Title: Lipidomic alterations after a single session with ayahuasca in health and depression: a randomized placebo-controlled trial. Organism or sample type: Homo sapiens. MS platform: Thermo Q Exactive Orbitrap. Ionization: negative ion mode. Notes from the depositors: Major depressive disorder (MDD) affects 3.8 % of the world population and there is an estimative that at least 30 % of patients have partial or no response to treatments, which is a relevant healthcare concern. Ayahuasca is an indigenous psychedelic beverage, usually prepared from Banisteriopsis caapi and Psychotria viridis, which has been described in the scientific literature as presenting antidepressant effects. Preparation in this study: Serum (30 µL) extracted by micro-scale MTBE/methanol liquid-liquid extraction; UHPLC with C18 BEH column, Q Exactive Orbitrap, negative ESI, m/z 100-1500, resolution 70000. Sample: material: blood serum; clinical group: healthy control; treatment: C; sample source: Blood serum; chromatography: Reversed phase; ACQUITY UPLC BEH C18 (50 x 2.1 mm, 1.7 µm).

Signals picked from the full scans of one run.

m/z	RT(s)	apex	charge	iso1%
371.1705	288	6.6e4	-	-
175.0975	289	8.5e4	-	-
142.9097	289	7.6e4	-	-
303.1449	289	7.2e4	-	-
333.1555	289	6.2e4	-	-
184.0979	289	8.2e4	-	-
149.0094	289	8.0e4	-	-
331.1763	289	6.9e4	-	-
234.9287	289	6.8e4	-	-
217.0178	290	1.1e5	-	-
215.1652	290	8.2e4	-	-
472.9166	290	6.9e4	-	-
146.9604	291	1.1e5	-	-
230.0281	291	7.7e4	-	-
365.2669	291	5.9e4	-	-
375.2026	291	6.0e4	-	-
306.0265	291	5.9e4	-	-
433.2080	292	6.5e4	-	-
369.3010	292	6.2e4	-	-
216.9175	293	1.3e5	-	-
113.0245	293	8.6e4	-	-
453.2886	293	7.5e4	-	-
290.9059	293	7.3e4	-	-
141.0111	294	2.4e5	-	-
270.2522	294	1.5e5	-	-
626.3464	294	1.4e5	-	-
465.3417	294	1.0e5	-	-
139.0231	294	8.0e4	-	-
259.1187	294	6.5e4	-	-
153.0557	294	6.3e4	-	-
145.0870	295	9.7e4	-	-
127.9965	295	7.1e4	-	-
300.9124	295	6.8e4	-	-
157.0355	295	6.7e4	-	-
127.0765	295	6.0e4	-	-
243.1601	296	9.3e4	-	-
173.0455	296	6.3e4	-	-
327.2540	296	6.2e4	-	-
361.1868	297	7.7e4	-	-
547.3112	297	7.5e4	-	-
